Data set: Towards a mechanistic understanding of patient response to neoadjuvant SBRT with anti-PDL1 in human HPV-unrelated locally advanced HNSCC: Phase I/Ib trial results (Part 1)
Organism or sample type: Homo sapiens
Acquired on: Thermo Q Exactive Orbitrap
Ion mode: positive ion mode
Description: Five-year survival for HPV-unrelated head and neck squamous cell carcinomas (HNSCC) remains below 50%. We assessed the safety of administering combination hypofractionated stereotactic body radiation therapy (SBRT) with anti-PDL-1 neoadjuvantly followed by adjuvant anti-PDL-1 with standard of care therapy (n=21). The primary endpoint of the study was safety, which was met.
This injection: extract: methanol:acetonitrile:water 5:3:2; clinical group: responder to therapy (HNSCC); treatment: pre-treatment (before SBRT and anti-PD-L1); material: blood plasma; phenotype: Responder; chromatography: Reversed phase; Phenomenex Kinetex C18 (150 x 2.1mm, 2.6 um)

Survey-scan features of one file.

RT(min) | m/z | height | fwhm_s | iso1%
2.76 | 112.095 | 9.8e3 | 6 | -
2.76 | 180.124 | 7.6e3 | 3 | -
2.78 | 127.106 | 8.8e3 | 7 | -
2.78 | 520.339 | 9.3e4 | 6 | -
2.78 | 542.321 | 3.0e4 | 7 | -
2.78 | 804.550 | 2.4e4 | 5 | 73
2.78 | 811.599 | 9.2e3 | 3 | -
2.79 | 269.226 | 7.6e4 | 2 | -
2.79 | 702.562 | 1.2e4 | 5 | -
2.79 | 630.192 | 1.0e4 | 6 | -
2.79 | 431.352 | 1.0e4 | 3 | -
2.79 | 170.096 | 7.7e3 | 9 | -
2.79 | 133.076 | 7.0e3 | 5 | -
2.80 | 85.062 | 6.6e3 | 3 | -
2.81 | 128.046 | 1.5e4 | 24 | -
2.81 | 268.263 | 1.2e4 | 7 | -
2.81 | 83.037 | 1.1e4 | 6 | -
2.81 | 127.062 | 1.0e4 | 3 | -
2.81 | 125.035 | 8.4e3 | 5 | -
2.81 | 166.086 | 8.3e3 | 8 | -
2.81 | 206.140 | 8.3e3 | 2 | -
2.81 | 100.027 | 7.8e3 | 3 | -
2.81 | 297.242 | 6.2e3 | 4 | -
2.81 | 248.059 | 9.9e3 | 4 | -
2.81 | 213.983 | 9.3e3 | 10 | -
2.83 | 83.082 | 1.6e4 | 4 | -
2.84 | 356.070 | 8.0e3 | 5 | -
2.85 | 142.123 | 7.5e3 | 3 | -
2.86 | 136.076 | 9.7e3 | 4 | -
2.86 | 203.092 | 1.1e4 | 6 | -
2.86 | 257.114 | 1.0e4 | 5 | -
2.86 | 179.056 | 1.0e4 | 6 | -
2.86 | 227.154 | 9.8e3 | 2 | -
2.86 | 164.094 | 7.4e3 | 3 | -
2.86 | 180.124 | 7.0e3 | 3 | -
2.87 | 99.069 | 8.9e3 | 2 | -
2.87 | 222.098 | 7.6e3 | 2 | -
2.88 | 132.987 | 1.0e4 | 4 | -
2.88 | 115.076 | 1.5e4 | 7 | -
2.88 | 114.043 | 1.2e4 | 12 | -
2.88 | 132.066 | 1.1e4 | 16 | -
2.88 | 140.037 | 7.7e3 | 8 | -
2.88 | 160.097 | 7.6e3 | 6 | -
2.88 | 166.080 | 7.5e3 | 4 | -
2.89 | 256.263 | 2.4e4 | 3 | -
2.89 | 121.040 | 1.1e4 | 2 | -
2.89 | 297.242 | 1.1e4 | 2 | -
2.89 | 156.065 | 9.7e3 | 41 | -
2.89 | 112.095 | 8.5e3 | 5 | -
2.90 | 113.060 | 4.2e4 | 3 | -
2.90 | 83.081 | 2.4e4 | 5 | -
2.90 | 114.079 | 1.0e4 | 3 | -
2.90 | 110.035 | 1.0e4 | 6 | -
2.90 | 178.072 | 1.1e4 | 6 | -
2.90 | 206.067 | 9.4e3 | 3 | -
2.92 | 282.279 | 4.3e4 | 2 | -
2.92 | 478.292 | 2.6e4 | 8 | -
2.92 | 223.988 | 2.1e4 | 37 | -
2.92 | 408.368 | 1.5e4 | 3 | -
2.92 | 763.594 | 1.4e4 | 7 | -
2.92 | 268.263 | 1.3e4 | 7 | -
2.92 | 281.165 | 1.1e4 | 19 | -
2.92 | 154.134 | 1.1e4 | 3 | -
2.92 | 522.356 | 5.3e4 | 7 | -
2.92 | 452.394 | 1.1e4 | 4 | -
2.92 | 226.216 | 1.1e4 | 5 | -
2.93 | 170.096 | 1.2e4 | 9 | -
2.94 | 369.351 | 4.4e4 | 5 | -
2.94 | 469.388 | 3.0e4 | 2 | -
2.94 | 544.338 | 2.7e4 | 6 | -
2.94 | 812.615 | 2.7e4 | 9 | -
2.94 | 771.570 | 1.3e4 | 9 | -
2.94 | 85.053 | 1.2e4 | 11 | -
2.94 | 496.420 | 1.1e4 | 4 | -
2.94 | 164.094 | 1.0e4 | 2 | -
2.94 | 197.067 | 8.8e3 | 4 | -
2.94 | 166.086 | 1.1e4 | 5 | -
2.94 | 123.043 | 1.1e4 | 7 | -
2.94 | 76.059 | 9.9e3 | 20 | -
2.94 | 133.076 | 9.6e3 | 3 | -
2.95 | 113.060 | 4.2e4 | 3 | -
2.95 | 161.078 | 1.1e4 | 4 | -
2.95 | 142.134 | 7.5e3 | 3 | -
2.96 | 297.242 | 1.0e4 | 3 | -
2.96 | 391.284 | 9.9e3 | 23 | -
2.96 | 114.079 | 9.3e3 | 5 | -
2.96 | 104.107 | 2.9e5 | 3 | -
2.96 | 805.554 | 1.3e4 | 8 | -
2.96 | 156.065 | 1.2e4 | 9 | -
2.97 | 172.133 | 7.7e3 | 3 | -
2.98 | 82.639 | 3.0e4 | 9 | -
2.98 | 83.486 | 2.8e4 | 5 | -
2.98 | 465.128 | 1.4e4 | 16 | -
2.98 | 125.059 | 1.2e4 | 16 | -
2.98 | 269.211 | 1.0e4 | 8 | -
2.98 | 127.062 | 9.9e3 | 8 | -
2.98 | 87.045 | 9.7e3 | 10 | -
2.99 | 100.087 | 1.1e4 | 7 | -
2.99 | 191.143 | 2.0e4 | 2 | -
2.99 | 85.048 | 1.4e4 | 27 | -
3.00 | 226.180 | 1.0e5 | 2 | -
3.00 | 408.308 | 5.5e4 | 2 | -
3.00 | 209.153 | 5.0e4 | 2 | -
3.00 | 173.132 | 3.1e4 | 2 | -
3.00 | 431.384 | 2.2e4 | 2 | -
3.00 | 198.185 | 1.7e4 | 2 | -
3.00 | 163.148 | 1.1e4 | 2 | -
3.00 | 111.021 | 9.4e3 | 6 | -
3.00 | 150.085 | 9.0e3 | 2 | -
3.01 | 147.078 | 1.4e4 | 16 | -
3.03 | 113.060 | 4.6e4 | 6 | -
3.03 | 83.041 | 2.5e4 | 3 | -
3.03 | 178.097 | 1.2e4 | 4 | -
3.03 | 206.140 | 1.1e4 | 5 | -
3.03 | 281.247 | 9.9e3 | 5 | -
3.03 | 536.165 | 5.8e4 | 5 | 35
3.03 | 164.118 | 1.0e4 | 4 | -
3.03 | 90.092 | 9.7e3 | 5 | -
3.04 | 122.925 | 1.9e4 | 4 | -
3.04 | 180.065 | 1.3e4 | 4 | -
3.04 | 168.065 | 1.2e4 | 6 | -
3.04 | 155.118 | 1.0e4 | 6 | -
3.05 | 239.133 | 1.6e4 | 24 | -
3.05 | 143.045 | 1.2e4 | 16 | -
3.05 | 160.080 | 1.2e4 | 10 | -
3.05 | 122.035 | 1.1e4 | 5 | -
3.05 | 70.041 | 9.6e3 | 3 | -
3.05 | 99.019 | 9.0e3 | 5 | -
3.05 | 164.094 | 1.2e4 | 9 | -
3.06 | 228.196 | 9.4e4 | 2 | -
3.06 | 244.191 | 4.6e4 | 3 | -
3.06 | 230.103 | 1.4e4 | 7 | -
3.06 | 99.044 | 1.4e4 | 3 | -
3.06 | 356.070 | 1.3e4 | 6 | -
3.06 | 123.043 | 1.3e4 | 8 | -
3.06 | 241.119 | 1.2e4 | 5 | -
3.06 | 229.119 | 1.2e4 | 4 | -
3.06 | 198.185 | 1.1e4 | 2 | -
3.07 | 556.173 | 1.3e4 | 5 | -
3.08 | 181.026 | 1.6e4 | 19 | -
3.08 | 669.174 | 1.4e4 | 3 | -
3.08 | 152.071 | 1.3e4 | 4 | -
3.08 | 465.127 | 1.2e4 | 4 | -
3.08 | 109.102 | 1.1e4 | 10 | -
3.08 | 194.112 | 1.0e4 | 2 | -
3.09 | 96.922 | 2.5e4 | 9 | -
3.09 | 282.279 | 1.2e4 | 4 | -
3.09 | 181.145 | 1.2e4 | 9 | -
3.09 | 83.041 | 3.3e4 | 3 | -
3.09 | 268.263 | 1.5e4 | 7 | -
3.09 | 85.062 | 1.2e4 | 2 | -
3.10 | 334.310 | 3.5e4 | 2 | -
3.10 | 240.232 | 1.6e4 | 22 | -
3.10 | 227.154 | 1.6e4 | 12 | -
3.10 | 812.615 | 1.5e4 | 5 | -
3.10 | 127.123 | 1.2e4 | 4 | -
3.10 | 89.507 | 1.2e4 | 4 | -
3.10 | 226.216 | 1.1e4 | 3 | -
3.11 | 162.077 | 1.9e4 | 10 | -
3.11 | 147.079 | 1.8e4 | 8 | -
3.11 | 222.098 | 1.6e4 | 5 | -
3.11 | 374.098 | 1.5e4 | 21 | -
3.11 | 181.085 | 1.3e4 | 4 | -
3.11 | 151.087 | 1.3e4 | 13 | -
3.11 | 733.556 | 1.2e4 | 3 | -
3.11 | 135.075 | 1.1e4 | 7 | -
3.11 | 172.956 | 1.0e4 | 3 | -
3.11 | 166.080 | 1.0e4 | 3 | -
3.11 | 145.985 | 2.2e4 | 14 | -
3.11 | 795.570 | 1.8e4 | 3 | -
3.11 | 789.615 | 1.3e4 | 7 | -
3.11 | 245.114 | 1.3e4 | 17 | -
3.12 | 146.117 | 4.6e4 | 7 | -
3.12 | 156.066 | 1.4e4 | 3 | -
3.13 | 628.194 | 9.0e4 | 4 | 53
3.13 | 595.156 | 1.6e4 | 21 | -
3.13 | 201.101 | 1.4e4 | 8 | -
3.13 | 721.556 | 1.2e4 | 2 | -
3.14 | 269.211 | 1.4e4 | 2 | -
3.14 | 107.048 | 1.4e4 | 2 | -
3.14 | 127.074 | 1.3e4 | 3 | -
3.14 | 236.114 | 9.4e3 | 3 | -
3.14 | 813.681 | 1.4e4 | 4 | -
3.14 | 87.045 | 1.1e4 | 6 | -
3.15 | 366.373 | 2.2e4 | 7 | -
3.16 | 112.063 | 1.3e5 | 22 | -
3.16 | 113.060 | 5.3e4 | 5 | -
3.16 | 161.078 | 1.7e4 | 3 | -
3.16 | 248.059 | 1.4e4 | 17 | -
3.16 | 114.079 | 1.3e4 | 2 | -
3.16 | 85.053 | 1.3e4 | 3 | -
3.16 | 215.128 | 1.3e4 | 35 | -
3.17 | 70.041 | 1.5e4 | 11 | -
3.18 | 94.066 | 2.3e4 | 17 | -
3.18 | 108.045 | 1.9e4 | 7 | -
3.18 | 147.078 | 1.9e4 | 7 | -
3.18 | 127.062 | 1.8e4 | 8 | -
3.18 | 100.113 | 1.7e4 | 19 | -
3.18 | 137.095 | 1.7e4 | 5 | -
3.18 | 84.069 | 1.5e4 | 2 | -
